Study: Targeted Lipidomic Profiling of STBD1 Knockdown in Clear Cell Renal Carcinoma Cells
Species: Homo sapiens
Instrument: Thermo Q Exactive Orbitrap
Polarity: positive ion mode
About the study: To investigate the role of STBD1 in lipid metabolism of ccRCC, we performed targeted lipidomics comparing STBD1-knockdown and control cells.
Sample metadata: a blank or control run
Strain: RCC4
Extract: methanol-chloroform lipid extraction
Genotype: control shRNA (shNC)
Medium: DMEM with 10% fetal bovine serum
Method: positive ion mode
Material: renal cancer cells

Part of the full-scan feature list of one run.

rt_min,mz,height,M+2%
8.99,845.590,2.6e5,-
8.99,655.566,2.4e5,-
8.99,797.587,1.9e5,-
8.99,764.521,1.7e5,-
8.99,1527.193,9.2e4,-
8.99,874.558,8.8e4,-
8.99,859.561,6.1e4,-
9.01,911.567,2.7e5,-
9.01,860.573,2.6e5,-
9.01,822.600,1.9e5,-
9.01,781.646,1.8e5,-
9.01,736.528,1.5e5,-
9.01,889.579,1.2e5,-
9.01,424.451,8.0e4,-
9.01,283.227,6.7e4,-
9.01,237.185,6.7e4,-
9.01,760.629,6.4e4,-
9.01,253.216,5.5e4,-
9.01,277.216,4.2e4,-
9.01,226.180,3.7e4,-
9.01,237.221,3.0e4,-
9.04,739.545,7.8e4,-
9.04,848.549,6.6e4,-
9.04,341.232,6.3e4,-
9.04,235.205,5.4e4,-
9.04,512.416,5.1e4,-
9.04,283.190,4.9e4,-
9.04,350.266,3.5e4,-
9.07,788.520,3.0e5,-
9.07,862.551,1.5e5,-
9.07,1563.103,7.6e4,-
9.07,703.574,6.0e4,-
9.07,230.248,5.5e4,-
9.07,758.075,3.0e4,-
9.07,275.277,3.0e4,-
9.09,579.535,2.3e5,-
9.09,810.504,1.9e5,-
9.09,352.108,1.0e5,-
9.09,681.582,8.2e4,-
9.09,625.519,6.2e4,-
9.09,424.363,5.7e4,-
9.09,226.951,5.3e4,-
9.09,839.565,5.1e4,-
9.09,311.221,4.6e4,-
9.09,454.232,3.8e4,-
9.12,736.570,4.3e5,15
9.12,696.577,7.4e4,-
9.12,288.922,6.6e4,-
9.12,808.544,6.3e4,-
9.12,407.333,5.3e4,-
9.12,538.163,3.3e4,-
9.12,264.195,3.1e4,-
9.12,318.300,3.1e4,-
9.15,755.532,2.9e5,16
9.15,570.547,2.6e5,-
9.15,710.560,2.2e5,-
9.15,764.556,1.1e5,-
9.15,777.562,8.9e4,-
9.15,1508.139,8.6e4,-
9.15,884.575,4.2e4,-
9.15,395.907,4.1e4,-
9.15,384.334,3.4e4,-
9.15,209.153,2.8e4,-
9.15,283.263,2.4e4,-
9.15,804.552,2.4e4,-
9.18,742.573,3.7e5,-
9.18,719.606,9.6e4,-
9.18,741.589,5.7e4,-
9.18,229.143,4.6e4,-
9.18,294.952,3.6e4,-
9.18,460.269,3.6e4,-
9.18,841.585,3.5e4,-
9.18,206.190,3.0e4,-
9.18,215.127,2.8e4,-
9.18,761.629,2.7e4,-
9.18,459.249,2.6e4,-
9.18,233.190,2.6e4,-
9.18,270.242,2.5e4,-
9.18,731.715,2.5e4,-
9.18,258.279,1.9e4,-
9.20,882.606,4.3e5,-
9.20,909.544,2.7e5,-
9.20,704.523,1.6e5,-
9.20,597.630,1.2e5,-
9.20,767.628,1.0e5,-
9.20,977.532,7.3e4,-
9.20,789.613,4.1e4,-
9.20,213.112,3.1e4,-
9.20,453.398,2.6e4,-
9.20,227.200,2.4e4,-
9.20,298.274,2.2e4,-
9.20,221.153,2.0e4,-
9.23,768.493,4.2e5,10
9.23,674.512,3.8e5,-
9.23,820.621,3.6e5,13
9.23,583.509,1.2e5,-
9.23,836.480,1.0e5,-
9.23,825.647,8.5e4,-
9.23,1521.097,7.6e4,-
9.23,762.479,7.1e4,-
9.23,696.494,6.7e4,-
9.23,904.467,5.4e4,-
9.23,502.293,5.4e4,-
9.23,428.385,5.3e4,-
9.23,271.226,5.2e4,-
9.23,830.462,4.2e4,-
9.23,361.273,3.6e4,-
9.23,826.450,3.4e4,-
9.23,516.332,3.1e4,-
9.23,385.295,2.8e4,-
9.26,799.604,2.5e5,-
9.26,820.583,1.8e5,-
9.26,476.329,1.6e5,-
9.26,842.604,1.2e5,-
9.26,538.592,9.5e4,-
9.26,872.557,7.5e4,-
9.26,790.533,6.6e4,-
9.26,484.282,5.7e4,-
9.26,364.261,4.8e4,-
9.26,250.178,4.3e4,-
9.26,276.195,3.3e4,-
9.26,217.195,1.9e4,-
9.29,794.508,3.2e5,-
9.29,912.639,2.9e5,-
9.29,522.597,1.8e5,-
9.29,890.656,1.2e5,-
9.29,643.566,8.7e4,-
9.29,862.495,8.0e4,-
9.29,762.544,6.3e4,-
9.29,609.525,6.1e4,-
9.29,925.576,5.5e4,-
9.29,924.571,5.3e4,-
9.29,437.193,5.2e4,-
9.29,1547.114,5.1e4,-
9.29,338.092,5.0e4,-
9.29,851.664,4.3e4,-
9.29,901.575,2.3e4,-
9.31,730.538,4.4e5,-
9.31,533.564,1.8e5,-
9.31,406.329,1.8e5,-
9.31,554.552,1.3e5,-
9.31,789.803,9.6e4,-
9.31,554.587,9.5e4,-
9.31,752.519,5.0e4,-
9.31,413.266,4.7e4,-
9.31,576.418,2.2e4,-
9.34,776.559,4.4e5,-
9.34,592.567,1.7e5,-
9.34,926.586,1.0e5,-
9.34,526.432,9.7e4,-
9.34,839.626,8.1e4,-
9.34,891.596,7.9e4,-
9.34,468.478,7.7e4,-
9.34,874.574,6.3e4,-
9.34,633.573,4.3e4,-
9.34,848.558,4.2e4,-
9.34,835.561,4.1e4,-
9.34,330.336,3.6e4,-
9.34,228.105,3.2e4,-
9.34,1528.067,2.9e4,-
9.34,483.408,2.7e4,-
9.34,255.159,2.2e4,-
9.37,631.566,3.4e5,-
9.37,814.510,1.4e5,-
9.37,913.577,1.2e5,-
9.37,908.624,9.0e4,-
9.37,246.242,3.4e4,-
9.37,299.221,2.8e4,-
9.39,704.558,1.8e5,-
9.39,757.054,8.4e4,-
9.39,707.492,8.0e4,-
9.39,816.509,5.7e4,-
9.39,298.246,4.6e4,-
9.42,884.614,3.8e5,-
9.42,840.526,3.8e5,47
9.42,770.564,1.3e5,-
9.42,1000.564,9.5e4,-
9.44,1149.851,2.8e5,-
9.44,818.639,1.6e5,-
9.44,800.607,8.2e4,-
9.47,730.574,3.3e5,-
9.47,1573.121,2.6e5,-
9.47,1196.854,2.5e5,-
9.47,1550.135,2.2e5,-
9.47,1514.197,1.8e5,-
9.47,1512.129,1.7e5,-
9.47,918.541,1.7e5,-
9.47,1577.145,1.4e5,-
9.49,824.616,2.5e5,-
9.49,1531.650,2.2e5,-
9.49,778.570,2.2e5,-
9.49,384.347,1.1e5,-
9.52,760.678,4.0e5,-
9.52,759.580,3.8e5,-
9.52,1556.659,2.2e5,-
9.52,282.279,1.1e5,-
9.55,813.546,2.2e5,-
9.55,852.561,2.1e5,-
9.55,1568.659,1.8e5,-
9.57,1188.372,4.5e5,-
9.57,816.610,3.9e5,-
9.57,1346.096,2.8e5,-
9.57,271.226,9.6e4,-
9.60,786.661,3.7e5,-
9.60,551.587,2.5e5,-
9.60,813.973,2.1e5,-
9.60,759.632,1.4e5,-
9.60,814.027,1.4e5,-
9.60,267.195,1.1e5,-
9.60,804.576,1.1e5,-
9.60,256.263,8.4e4,-
9.62,858.597,3.4e5,-
9.62,773.527,1.5e5,-
9.62,702.541,1.4e5,-
9.65,809.084,3.4e5,-
9.65,794.507,1.6e5,-
9.65,893.559,1.6e5,-
9.65,844.656,1.2e5,-
9.65,299.222,5.6e4,-
9.65,834.525,5.1e4,-
9.67,692.523,3.1e5,-
9.67,866.542,3.1e5,52
9.67,792.591,2.6e5,-
9.67,842.524,1.1e5,-
9.67,944.557,1.1e5,-
9.67,870.551,9.3e4,-
9.67,885.618,7.0e4,-
9.67,818.640,5.9e4,-
9.70,710.592,2.6e5,-
9.70,554.587,1.1e5,-
9.70,1511.168,9.2e4,-
9.70,352.108,9.1e4,-
9.70,520.581,8.1e4,-
9.70,843.584,5.7e4,-
9.70,565.539,2.9e4,-
9.70,226.951,2.9e4,-
9.73,586.518,2.6e5,-
9.73,820.583,2.3e5,-
9.73,820.646,2.1e5,-
9.73,748.527,1.2e5,-
9.73,546.525,1.0e5,-
9.73,255.231,5.9e4,-
9.73,288.922,5.4e4,-
9.73,468.390,4.4e4,-
9.75,818.605,3.4e5,-
9.75,762.501,3.1e5,-
9.75,842.627,1.3e5,-
9.75,1523.082,1.1e5,-
9.75,830.492,1.0e5,-
9.75,705.589,3.3e4,-
9.78,577.518,4.4e5,-
9.78,1548.096,1.4e5,-
9.78,888.649,1.2e5,-
9.78,1526.114,9.4e4,-
9.78,1501.102,6.7e4,-
9.81,1466.909,4.4e5,-
9.81,1488.890,3.8e5,-
9.81,540.448,8.1e4,-
9.83,532.000,4.5e5,-
9.83,778.590,4.1e5,-
9.83,400.397,3.5e5,-
9.83,627.535,2.2e5,-
9.83,688.528,2.2e5,-
9.83,551.328,1.8e5,-
9.83,495.264,1.4e5,-
9.83,1462.085,1.0e5,-
9.83,799.787,9.7e4,-
9.83,782.602,9.0e4,-
9.83,235.205,7.6e4,-
9.83,269.247,6.8e4,-
9.83,395.907,6.7e4,-
9.86,726.462,4.3e5,-
9.86,531.498,3.9e5,-
9.86,764.501,3.5e5,-
9.86,1488.099,3.0e5,29
9.86,1510.082,2.9e5,75
9.86,638.609,1.8e5,-
9.86,1532.065,1.8e5,93
9.86,1556.062,1.7e5,-
9.86,1536.093,1.3e5,-
9.86,1530.146,1.3e5,-
9.86,1552.130,9.8e4,-
9.86,293.211,6.9e4,-
9.86,377.326,6.3e4,-
9.86,460.268,5.4e4,-
9.86,243.122,4.9e4,-
9.88,562.455,2.5e5,-
9.88,816.551,2.5e5,-
9.88,856.505,2.2e5,-
9.88,758.606,2.0e5,-
9.88,845.675,8.1e4,-
9.91,1263.830,2.1e5,-
9.91,1285.813,1.8e5,-
9.91,1574.110,1.4e5,-
9.91,924.493,7.6e4,-
9.91,241.179,6.1e4,-
9.93,1237.815,8.0e4,-
9.93,893.561,6.7e4,-
9.93,520.581,5.6e4,-
9.93,729.560,3.2e4,-
9.96,1224.966,1.1e5,-
9.96,638.657,6.7e4,-
9.96,846.635,5.0e4,-
9.96,884.616,5.0e4,-
9.96,605.551,3.7e4,-
9.96,576.418,2.9e4,-
9.99,842.603,2.5e5,-
9.99,578.491,1.6e5,-
9.99,537.536,1.5e5,-
9.99,851.557,9.2e4,-
9.99,584.573,8.3e4,-
9.99,454.922,8.1e4,-
9.99,750.590,7.2e4,-
9.99,738.648,3.5e4,-
9.99,555.590,2.9e4,-
10.01,590.549,3.9e5,-
10.01,764.638,2.7e5,15
10.01,772.580,6.2e4,-
10.01,1488.888,4.0e4,-
10.01,473.265,3.9e4,-
10.01,265.003,3.1e4,-
10.01,272.969,2.2e4,-
10.04,820.523,3.6e5,-
10.04,754.728,1.2e5,-
10.04,888.511,1.0e5,-
10.04,490.498,6.5e4,-
10.04,956.500,5.2e4,-
10.04,281.247,4.1e4,-
10.04,882.492,3.8e4,-
10.04,808.549,3.7e4,-
10.04,639.496,3.6e4,-
10.04,690.544,3.4e4,-
10.04,253.180,2.8e4,-
10.04,234.221,2.5e4,-
10.04,429.406,2.4e4,-
10.04,233.153,2.1e4,-
10.06,902.587,1.1e5,-
10.06,815.626,8.0e4,-
10.06,878.480,4.1e4,-
10.06,892.557,3.5e4,-
10.06,432.238,2.3e4,-
10.06,330.263,2.2e4,-
10.06,399.347,2.2e4,-
10.06,615.488,2.1e4,-
10.06,227.200,1.9e4,-
10.09,838.633,4.5e5,17
10.09,726.543,3.1e5,-
10.09,864.571,2.1e5,15
10.09,640.624,1.7e5,-
10.09,860.615,1.5e5,-
10.09,421.401,1.3e5,-
10.09,812.555,1.2e5,-
10.09,816.587,9.7e4,-
10.09,605.634,6.9e4,-
10.09,834.561,6.6e4,-
10.09,881.560,6.0e4,-
10.09,854.542,5.6e4,46
10.09,708.492,4.2e4,-
10.09,459.249,3.3e4,-
10.09,527.435,3.3e4,-
10.09,932.558,2.5e4,-
10.09,928.601,2.3e4,-
10.12,730.619,2.2e5,-
10.12,793.592,9.7e4,-
10.12,890.586,9.3e4,-
10.12,538.593,8.2e4,-
10.12,770.509,3.2e4,-
10.15,508.582,1.3e5,-
10.15,663.495,1.3e5,-
10.15,839.577,2.8e4,-
10.17,574.517,3.6e5,-
10.17,534.525,1.6e5,-
10.17,552.536,1.1e5,-
10.17,607.567,6.2e4,-
10.17,828.631,6.0e4,-
10.17,1468.925,6.0e4,-
10.17,658.541,5.6e4,-
10.17,870.635,4.1e4,-
10.17,679.470,4.0e4,-
10.17,878.547,3.2e4,90
10.17,239.225,2.3e4,-
10.17,362.926,2.2e4,-
10.20,633.582,3.0e5,-
10.20,540.535,2.9e5,-
10.20,562.517,2.1e5,-
10.20,810.559,1.3e5,-
10.20,848.654,1.1e5,20
10.20,915.593,9.1e4,-
10.20,820.585,8.7e4,-
10.20,910.637,7.9e4,-
10.20,893.611,6.3e4,-
10.20,715.719,5.9e4,-
10.20,221.153,2.1e4,-
10.20,281.175,1.9e4,-
10.22,822.540,1.6e5,-
10.22,758.543,1.2e5,-
10.22,706.539,5.5e4,-
10.22,890.526,4.0e4,-
10.22,781.586,3.9e4,-
10.22,637.556,3.1e4,-
